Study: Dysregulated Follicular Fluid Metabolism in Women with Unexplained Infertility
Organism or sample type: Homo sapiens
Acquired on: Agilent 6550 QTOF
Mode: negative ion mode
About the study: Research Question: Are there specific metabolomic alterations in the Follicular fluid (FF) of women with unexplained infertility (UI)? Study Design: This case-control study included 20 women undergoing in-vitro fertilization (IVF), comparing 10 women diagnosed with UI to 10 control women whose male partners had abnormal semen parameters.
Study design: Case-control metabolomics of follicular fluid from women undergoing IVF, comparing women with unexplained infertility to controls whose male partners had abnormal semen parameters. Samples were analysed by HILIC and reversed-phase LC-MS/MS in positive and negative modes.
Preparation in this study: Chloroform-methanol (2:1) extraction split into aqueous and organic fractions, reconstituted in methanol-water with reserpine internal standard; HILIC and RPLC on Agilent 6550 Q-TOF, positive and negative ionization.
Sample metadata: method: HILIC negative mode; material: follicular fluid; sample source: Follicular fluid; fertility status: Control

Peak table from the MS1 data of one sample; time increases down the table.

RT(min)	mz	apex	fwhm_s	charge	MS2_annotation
0.22	318.8135	1.0e3	24	-
0.27	310.8739	1.1e3	8	-
0.27	208.9155	1.1e3	30	-
0.28	175.0394	1.2e3	9	-
0.28	276.8188	1.1e3	10	-
0.28	259.0186	1.0e3	27	-
0.33	192.8691	1.1e3	10	-
0.38	318.8530	1.4e3	18	-
0.39	338.9003	1.2e3	27	-
0.39	310.8800	9.9e2	16	-
0.41	611.1430	1.0e3	16	-
0.41	192.8862	9.8e2	17	-
0.46	122.8928	1.4e3	31	-
0.48	216.9275	1.2e3	13	-
0.52	184.8748	1.5e3	12	-
0.52	210.9989	1.4e3	23	-
0.52	296.7445	1.1e3	16	-
0.55	188.8627	1.5e3	17	-
0.55	132.9955	1.3e3	28	-
0.55	192.8807	1.2e3	10	-
0.55	320.8496	1.0e3	29	-
0.59	232.7616	1.5e3	11	-
0.65	154.9248	5.2e3	25	-
0.65	180.8605	2.4e3	18	-
0.65	156.9232	2.1e3	5	-
0.67	158.9767	1.7e4	9	1
0.67	102.9549	1.2e4	8	-
0.67	254.9243	5.4e3	25	-
0.67	104.9531	3.9e3	17	-
0.67	114.9871	3.7e3	18	-
0.67	242.9420	2.2e3	15	-
0.67	186.9364	2.1e3	26	-
0.67	336.8936	1.3e3	20	-
0.73	362.9378	1.1e4	14	-
0.73	578.8657	9.6e3	16	-
0.73	646.8523	7.9e3	16	-
0.73	294.9515	7.8e3	13	-
0.73	510.8784	7.7e3	16	-
0.73	226.9638	7.5e3	13	-
0.73	714.8405	7.4e3	16	-
0.73	374.9040	7.3e3	20	-
0.73	442.8902	7.2e3	19	-
0.73	238.9298	7.2e3	20	-
0.73	850.8156	4.2e3	16	-
0.73	308.9144	3.2e3	20	-
0.73	498.9132	3.1e3	13	-
0.73	390.8974	2.8e3	20	-
0.73	444.8883	2.6e3	16	-
0.73	648.8510	2.5e3	16	-
0.73	458.8796	2.4e3	19	-
0.73	716.8378	2.2e3	16	-
0.73	730.8183	2.1e3	16	-
0.73	378.9152	2.1e3	20	-
0.73	480.8679	1.8e3	16	-
0.73	662.8264	1.7e3	16	-
0.73	514.8919	1.6e3	16	-
0.79	316.9470	3.1e5	19	1
0.79	384.9345	2.3e5	19	1
0.79	452.9220	2.0e5	15	1
0.79	588.8970	1.8e5	15	1
0.79	520.9093	1.7e5	15	1
0.79	656.8839	9.9e4	15	-
0.79	724.8710	6.8e4	16	-
0.79	792.8577	5.2e4	16	-
0.79	860.8450	4.1e4	16	-
0.79	672.8560	2.3e4	15	-
0.79	740.8436	1.9e4	16	-
0.79	808.8308	1.6e4	16	-
0.79	173.1025	9.2e3	16	-
0.79	145.0963	5.1e3	16	-
0.79	241.0892	4.5e3	20	-
0.79	918.8034	3.2e3	16	-
0.79	684.8281	2.1e3	16	-
0.88	248.9597	2.9e5	19	1
0.88	112.9848	2.0e5	19	1
0.88	180.9718	6.0e4	19	1
0.88	536.8821	2.7e4	19	-
0.88	468.8951	2.0e4	19	-
0.88	400.9067	1.3e4	19	-
0.88	332.9198	1.1e4	15	-
0.88	154.0603	7.7e3	28	-
0.88	112.0503	6.0e3	15	-
0.93	441.0525	9.3e4	11	-
0.93	373.0649	7.6e4	11	-
0.93	404.8801	2.8e3	20	-
0.98	305.0782	4.3e5	11	1
0.98	295.0482	3.3e4	16	-
0.98	297.0444	1.2e4	16	-
0.98	363.0351	4.8e3	12	-
0.98	447.0156	2.7e3	16	-
1.06	237.0905	2.9e6	16	1
1.06	417.1534	8.0e4	13	-
1.06	130.0857	3.6e4	13	-
1.06	118.0493	3.6e4	13	-
1.06	213.0473	2.7e4	13	-	C6H10N2NaO5-
1.06	116.0703	2.3e4	17	-
1.06	104.0339	1.1e4	13	-
1.06	148.0425	9.0e3	13	-
1.06	357.0479	8.8e3	20	-
1.06	186.0365	4.3e3	13	-
1.06	235.0749	1.6e3	20	-
1.13	145.0608	3.5e5	17	1
1.13	215.0312	8.6e4	17	1
1.13	127.0498	3.8e4	17	-
1.13	180.0648	2.3e4	12	1
1.13	131.0812	1.9e4	17	-
1.13	128.0346	1.7e4	17	-
1.13	113.0241	1.2e4	17	-
1.13	131.0446	1.0e4	17	-
1.13	203.0188	1.0e4	17	-
1.13	119.0345	8.6e3	12	-
1.13	174.0867	8.4e3	17	-
1.13	225.0599	7.0e3	15	-
1.13	225.9238	4.4e3	20	-
1.13	227.9209	4.1e3	21	-
1.13	248.0514	3.5e3	12	-
1.13	229.9190	2.7e3	15	-
1.13	191.9629	2.3e3	17	-
1.20	124.0061	4.6e4	15	-
1.20	307.1122	4.3e4	15	1
1.20	134.8644	3.3e4	21	-
1.20	132.8664	2.9e4	21	-
1.20	187.0705	1.7e4	11	-
1.20	136.8629	1.1e4	23	-
1.20	375.0986	1.0e4	11	-
1.20	103.9187	7.2e3	157	-
1.20	365.0704	5.9e3	16	-
1.20	279.0387	5.7e3	12	-
1.20	277.0294	4.8e3	16	-
1.20	383.1425	3.1e3	15	-
1.20	164.9532	3.0e3	17	-
1.20	271.0669	2.8e3	16	-
1.20	195.0487	2.1e3	16	-
1.20	280.9227	1.9e3	17	-
1.20	282.9214	1.8e3	16	-
1.20	104.9269	1.6e3	17	-
1.20	365.1313	1.6e3	13	-
1.20	433.0585	1.5e3	11	-
1.27	203.0805	1.3e4	16	-
1.27	312.8794	6.5e3	25	-
1.27	314.8779	5.3e3	26	-
1.27	249.9195	4.5e3	12	-
1.27	251.9169	4.2e3	12	-
1.27	218.8070	3.5e3	26	-
1.27	338.9453	2.8e3	9	-
1.27	301.9290	2.5e3	8	-
1.27	216.8071	2.5e3	21	-
1.27	313.8794	2.3e3	20	-
1.27	261.0387	1.5e3	16	-
1.32	178.9750	3.2e3	49	-
1.32	198.9186	2.6e3	107	-
1.32	144.9022	1.3e3	119	-
1.32	132.9945	1.2e3	57	-
1.34	170.8318	6.6e4	46	-
1.34	172.8292	5.3e4	47	-
1.34	174.8266	2.3e4	49	-
1.34	190.8908	1.5e3	128	-
1.34	200.9198	1.3e3	15	-
1.34	190.9274	1.2e3	138	-
1.34	181.0365	1.1e3	13	-
1.34	140.8661	1.1e3	25	-
1.35	174.9540	1.1e4	49	1
1.35	154.9265	6.1e3	53	-
1.35	173.8292	3.4e3	42	-
1.35	138.8665	2.6e3	24	-
1.39	168.8346	4.0e4	51	-
1.39	176.8242	6.2e3	45	-
1.39	303.9149	1.5e3	8	-
1.39	210.9990	1.4e3	93	-
1.39	186.0518	1.2e3	20	-
1.41	125.8723	1.2e3	27	-
1.41	124.8901	1.1e3	17	-
1.45	156.9249	2.6e3	49	-
1.45	293.0969	1.7e3	12	-
1.45	332.8941	1.2e3	9	-
1.45	200.9168	1.1e3	25	-
1.45	146.9004	1.0e3	48	-
1.49	142.0644	4.0e3	28	-
1.49	320.9434	2.4e3	13	-
1.49	235.0046	1.8e3	15	-
1.49	130.9653	1.2e3	41	-
1.49	276.9184	1.2e3	22	-
1.49	336.8928	1.1e3	39	-
1.49	178.8246	1.1e3	32	-
1.49	256.9897	1.0e3	15	-
1.49	256.9559	1.0e3	41	-
1.50	167.0201	5.5e5	13	1
1.50	335.0470	3.1e4	11	1	C10H7N8O6-
1.50	357.0289	2.7e4	11	1	C10H6N8NaO6-
1.50	286.9713	4.8e3	16	-
1.50	226.9737	1.9e3	13	-
1.50	268.9030	1.8e3	17	-
1.50	364.8816	1.6e3	10	-
1.50	405.1164	1.5e3	12	-
1.50	344.9253	1.4e3	12	-
1.50	342.9195	1.4e3	16	-
1.50	294.8887	1.4e3	11	-
1.50	418.9990	1.3e3	11	-
1.50	274.9346	1.3e3	12	-
1.50	442.9661	1.1e3	7	-
1.50	263.8490	1.1e3	20	-
1.52	224.9770	4.8e3	15	-
1.52	296.9765	2.5e3	15	-
1.52	432.9349	2.1e3	7	-
1.52	310.9152	2.1e3	15	-
1.52	362.8855	1.8e3	14	-
1.52	292.8908	1.6e3	16	-
1.52	444.9257	1.4e3	13	1
1.52	414.9857	1.4e3	11	-
1.52	436.9323	1.4e3	9	-
1.52	316.8762	1.1e3	31	-
1.54	302.8820	4.7e3	15	1
1.54	300.8855	4.1e3	14	-
1.54	264.9088	3.2e3	13	1
1.54	230.9491	2.1e3	13	-
1.54	312.9118	1.8e3	9	-
1.54	110.9412	1.8e3	187	-
1.54	334.8956	1.3e3	20	-
1.54	366.8782	1.2e3	9	-
1.54	306.8757	1.1e3	17	-
1.54	422.8379	9.9e2	14	-
1.54	494.8943	9.9e2	13	-
1.55	171.8321	3.9e3	48	-
1.55	246.9571	1.3e3	20	-
1.59	157.8614	1.2e3	36	-
1.59	141.8676	1.1e3	38	-
1.61	175.8267	1.3e3	39	-
1.61	156.8976	1.2e3	13	-
1.61	205.8384	1.1e3	29	-
1.65	188.8923	1.5e3	18	-
1.65	188.8643	1.5e3	31	-
1.65	102.9507	1.1e3	28	-
1.67	184.8739	1.6e3	38	-
1.67	180.9009	1.0e3	14	-
1.67	230.8382	1.0e3	36	-
1.69	286.0573	5.7e3	9	-
1.69	166.0154	4.1e3	9	-
1.69	166.9231	1.3e3	14	-
1.69	317.0579	1.0e3	21	-
1.69	192.8792	9.9e2	21	-
1.69	278.9152	9.9e2	15	-
1.73	112.9383	1.3e3	49	-
1.77	146.0446	8.9e4	9	1
1.77	102.0543	1.5e4	9	-
1.77	128.0334	1.3e4	9	-
1.77	225.9228	8.0e3	9	1
1.77	243.9343	4.7e3	9	-
1.77	245.9311	4.5e3	10	-
1.77	266.0005	4.4e3	9	-
1.77	247.9300	3.6e3	9	-
1.77	229.9960	2.5e3	11	-
1.77	253.9631	2.3e3	10	-
1.77	235.9347	2.1e3	9	-
1.77	225.9857	1.9e3	9	-
1.77	234.7590	1.7e3	16	-
1.77	231.9164	1.4e3	11	-
1.77	363.8932	1.4e3	9	-
1.77	281.9683	1.4e3	7	-
1.77	188.8602	1.0e3	17	-
1.81	232.7627	2.0e3	23	-
1.85	482.0976	3.3e3	11	-
1.85	218.1000	3.0e3	9	-
1.85	206.8842	1.1e3	17	-
1.85	204.8875	1.1e3	37	-
1.85	230.7650	1.0e3	59	-
1.86	119.0322	1.1e3	9	-
1.88	232.8333	1.1e3	33	-
1.92	158.9275	1.3e3	55	-
1.96	192.9353	3.7e3	15	-
1.96	222.9985	2.8e3	16	-
1.96	240.8974	2.7e3	13	-
1.96	344.9744	1.9e3	13	-
1.96	237.9340	1.7e3	23	-
1.96	202.9620	1.6e3	15	-
1.96	287.9116	1.5e3	13	-
1.96	224.9701	1.3e3	12	-
1.96	146.9597	1.2e3	20	-
1.96	239.9043	1.1e3	17	-
1.96	343.9739	1.1e3	12	-
1.97	215.0716	3.7e4	10	1
1.97	103.0387	2.9e4	11	1
1.97	214.0749	9.4e3	10	-
1.97	229.0667	7.5e3	10	-
1.97	200.9277	7.5e3	11	-
1.97	202.9252	7.4e3	11	1
1.97	259.9965	6.1e3	10	1
1.97	171.0230	4.8e3	13	-
1.97	160.9962	4.4e3	13	-
1.97	227.9027	4.2e3	17	-
1.97	166.9680	3.7e3	13	-
1.97	238.9001	3.4e3	14	-
1.97	268.9974	3.1e3	8	-
1.97	236.9038	2.9e3	14	-
1.97	291.0382	2.8e3	6	-
1.97	229.8991	2.8e3	16	-
1.97	210.9570	2.8e3	13	-
1.97	222.9692	2.8e3	15	-
1.97	168.9639	2.3e3	11	-
1.97	253.9262	1.9e3	15	-
1.97	247.9602	1.7e3	8	-
1.97	170.9630	1.3e3	14	-
1.97	206.9223	1.2e3	11	-
1.97	160.9352	1.1e3	13	-
1.97	262.9256	1.1e3	14	-
1.97	311.0117	1.1e3	9	-
1.97	342.9712	1.0e3	18	-
2.01	232.9944	3.1e3	16	-
2.01	156.9223	2.2e3	23	-
2.01	212.9479	1.4e3	12	-
2.01	338.9049	1.4e3	128	-
2.01	162.9930	1.4e3	13	-
2.01	193.0084	1.2e3	11	-
2.01	234.8294	1.0e3	27	-
2.01	219.0061	9.9e2	12	-
2.07	378.1496	3.8e3	11	1
2.12	117.0539	1.1e3	17	-
2.14	146.9375	1.5e3	179	-
2.14	132.9959	1.1e3	13	-
2.15	154.9234	4.3e3	35	-
2.15	312.8729	1.7e3	7	-
2.22	188.8928	1.3e3	88	-
2.24	308.0966	3.8e3	10	-
2.26	182.8588	1.0e3	78	-
2.26	239.9012	1.0e3	18	-
2.27	178.8638	1.4e3	63	-
2.27	206.8703	1.0e3	35	-
2.29	200.9188	1.0e3	29	-
2.33	312.8760	1.8e3	18	-
2.33	223.8332	1.8e3	76	-
2.33	318.8515	1.1e3	21	-
2.33	152.9746	1.0e3	14	-
2.34	294.8329	1.0e3	90	-
2.38	138.8656	2.1e3	121	-
2.38	183.9112	1.1e3	43	-
2.38	102.9096	1.0e3	126	-
2.42	162.8958	1.1e3	79	-
2.42	166.9173	1.0e3	15	-
2.44	160.8986	1.7e3	114	-
2.44	130.9649	1.2e3	61	-
2.45	145.9291	2.1e3	75	-
2.45	207.9291	1.8e3	126	-
2.47	132.9948	1.3e3	35	-
2.49	196.8550	4.3e3	70	-
2.49	184.8734	2.4e3	124	-
2.49	210.9967	1.1e3	34	-
2.52	194.8584	4.7e3	139	-
2.54	188.8631	1.6e3	118	-
2.57	198.8541	2.6e3	155	-
2.57	181.8968	1.2e3	93	-
2.61	156.8971	1.5e3	50	-
2.61	230.8382	1.4e3	114	-
2.68	146.9007	1.3e3	69	-
2.72	362.0483	2.9e3	265	-
2.72	274.8266	1.3e3	96	-
2.73	204.8870	1.1e3	88	-
2.77	154.9275	4.3e3	20	-
2.77	176.9344	1.8e3	159	-
2.81	180.9721	1.4e3	65	-
2.81	146.8667	1.1e3	90	-
2.81	234.8305	1.0e3	73	-
2.83	154.9232	4.3e3	16	-
2.83	196.8528	3.8e3	8	-
2.83	186.8645	3.1e3	138	-
2.83	217.8472	1.0e3	31	-
2.84	164.9253	3.6e3	129	-
2.84	116.9276	1.1e3	126	-
2.86	216.9258	1.9e3	22	-
2.86	163.8422	1.0e3	63	-
2.88	144.8697	1.3e3	83	-
2.88	206.8728	1.0e3	47	-
2.88	177.8443	9.9e2	75	-
2.91	255.8201	5.8e3	124	-
2.91	156.9259	2.1e3	108	-
2.91	276.8207	1.1e3	77	-
2.91	220.8462	1.1e3	100	-
2.94	193.8138	3.5e3	130	-
2.94	198.9144	2.0e3	29	-
2.94	100.9120	1.1e3	47	-
2.94	292.8318	9.9e2	9	-
2.99	183.9124	1.1e3	33	-
3.01	232.8332	1.5e3	96	-
3.01	152.9777	1.1e3	110	-
3.02	223.8302	2.0e3	40	-
3.02	158.9252	1.2e3	18	-
3.04	156.8980	1.5e3	24	-
3.04	132.9956	1.4e3	37	-
3.06	318.8529	1.0e3	50	-
3.07	157.8614	1.2e3	91	-
3.07	276.8240	1.0e3	10	-
3.12	221.8385	6.3e3	124	1
3.12	166.9213	1.4e3	78	-
3.12	207.8355	1.4e3	115	-
3.12	190.8601	1.0e3	12	-
3.17	194.9453	1.0e3	73	-
3.18	257.8169	5.8e3	122	-
3.22	132.0288	8.0e3	14	1
3.23	259.8137	2.4e3	119	-
3.23	231.9167	1.2e3	10	-
3.23	314.8811	1.1e3	18	-
3.23	161.8427	1.0e3	23	-
